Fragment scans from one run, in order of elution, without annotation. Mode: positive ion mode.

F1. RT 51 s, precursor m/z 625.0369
strong (>30%): 622.0292
medium (5-30%): 623.0323 540.0056
weak (<5%): 477.9902

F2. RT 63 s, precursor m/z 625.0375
strong (>30%): 622.0293
medium (5-30%): 623.0321 540.0057

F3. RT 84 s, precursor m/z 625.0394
strong (>30%): 622.0291
medium (5-30%): 623.0321 540.0057

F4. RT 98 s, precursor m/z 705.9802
strong (>30%): 705.9821 644.0123
medium (5-30%): 685.9694 646.0211 645.0137 622.0222 602.0259

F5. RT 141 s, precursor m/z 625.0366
strong (>30%): 622.0287
medium (5-30%): 623.0323 540.0059

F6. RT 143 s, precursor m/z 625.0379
strong (>30%): 622.0292
medium (5-30%): 623.0322 540.0064
weak (<5%): 477.9899

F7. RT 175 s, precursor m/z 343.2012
strong (>30%): 202.1084 145.0508
medium (5-30%): 243.1494 228.1241 203.1106 178.1230 123.1167 101.0253 99.0438 81.0725

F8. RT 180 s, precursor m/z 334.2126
strong (>30%): 164.1079 124.0765
medium (5-30%): 331.2151 249.1595 165.1094 149.0619 118.0859 105.0351 102.0901 98.0583

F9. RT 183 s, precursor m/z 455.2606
strong (>30%): 455.2625
weak (<5%): 255.0885

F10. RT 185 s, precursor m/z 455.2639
strong (>30%): 455.2645
medium (5-30%): 155.0736

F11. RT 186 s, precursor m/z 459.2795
strong (>30%): 456.2616 133.0856 89.0607
medium (5-30%): 84.0823

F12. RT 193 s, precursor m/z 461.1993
strong (>30%): 461.1982
medium (5-30%): 179.0505 162.0233 139.1124 76.0218
weak (<5%): 308.0895 257.0924

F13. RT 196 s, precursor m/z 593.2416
strong (>30%): 593.2422
medium (5-30%): 129.1015
weak (<5%): 590.3333 403.1528 213.0761 110.0728

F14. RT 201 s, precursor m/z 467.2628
strong (>30%): 467.2617
medium (5-30%): 465.2300
weak (<5%): 382.2096 134.0584

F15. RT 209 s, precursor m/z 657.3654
strong (>30%): 657.3685
medium (5-30%): 129.1034
weak (<5%): 602.0214

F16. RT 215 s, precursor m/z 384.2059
strong (>30%): 384.2066
medium (5-30%): 382.2158 381.6949 381.1934 331.2162 313.1992 277.0917 251.0845 233.0750 89.0608

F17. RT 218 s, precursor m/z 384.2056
strong (>30%): 205.1327
medium (5-30%): 183.1508 178.1213 156.1409

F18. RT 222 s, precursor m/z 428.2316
strong (>30%): 428.2318
medium (5-30%): 425.7256 425.2229 251.0883 89.0612
weak (<5%): 426.2268 277.0958 218.0978 177.1154 133.0863

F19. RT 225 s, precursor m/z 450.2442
strong (>30%): 450.2445
medium (5-30%): 447.7388 447.2345 89.0612
weak (<5%): 448.2344 251.0815 240.1163 177.1150 155.0696 133.0833

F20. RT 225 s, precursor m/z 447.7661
strong (>30%): 425.2229 251.0808 240.1073 221.1422 207.0532 133.0874 89.0601
medium (5-30%): 445.2019

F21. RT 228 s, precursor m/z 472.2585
strong (>30%): 472.2586
medium (5-30%): 469.7488 469.2490
weak (<5%): 470.2514 321.1203 277.0948 177.1138 133.0845 89.0609 86.0981

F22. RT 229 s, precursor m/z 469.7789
strong (>30%): 468.2275 202.1072 196.0874 177.1145 144.0774 133.0870 89.0618

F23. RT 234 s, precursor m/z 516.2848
strong (>30%): 516.2858
medium (5-30%): 514.2722 513.7691 513.2742 144.0777 89.0604
weak (<5%): 333.0650 133.0911

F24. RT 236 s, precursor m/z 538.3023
strong (>30%): 538.3035
medium (5-30%): 535.7975 535.2401
weak (<5%): 536.2797 536.2261 133.0905

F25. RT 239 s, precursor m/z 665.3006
strong (>30%): 665.3014
medium (5-30%): 622.0245 475.2155
weak (<5%): 623.0226 417.1825 242.1531 136.0752 129.1045 86.0977

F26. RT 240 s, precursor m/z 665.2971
strong (>30%): 665.2998
medium (5-30%): 622.0304
weak (<5%): 602.0267 475.2231 417.1725 136.0769 129.1068 86.1001 84.0428

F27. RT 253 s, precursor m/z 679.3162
strong (>30%): 679.3149
weak (<5%): 677.3044 185.1703 129.1030 120.0804

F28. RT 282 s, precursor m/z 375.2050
strong (>30%): 375.2061
medium (5-30%): 373.1895 135.0647
weak (<5%): 162.0913 134.0573 121.0510

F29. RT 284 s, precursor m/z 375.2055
strong (>30%): 375.2042 373.1886
medium (5-30%): 331.2183 135.0640
weak (<5%): 167.0575

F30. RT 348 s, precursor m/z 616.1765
strong (>30%): 616.1777 557.1647
medium (5-30%): 614.1805 558.1674
weak (<5%): 559.1682 558.0164 555.1697 540.0078 498.1520 477.9904

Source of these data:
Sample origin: Mus musculus
Instrument: impact
Preparation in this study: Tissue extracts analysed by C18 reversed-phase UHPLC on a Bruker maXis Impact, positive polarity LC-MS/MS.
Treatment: Trichomonas colonization
Method: C18 RP-UHPLC positive maXis Impact
Material: uterus
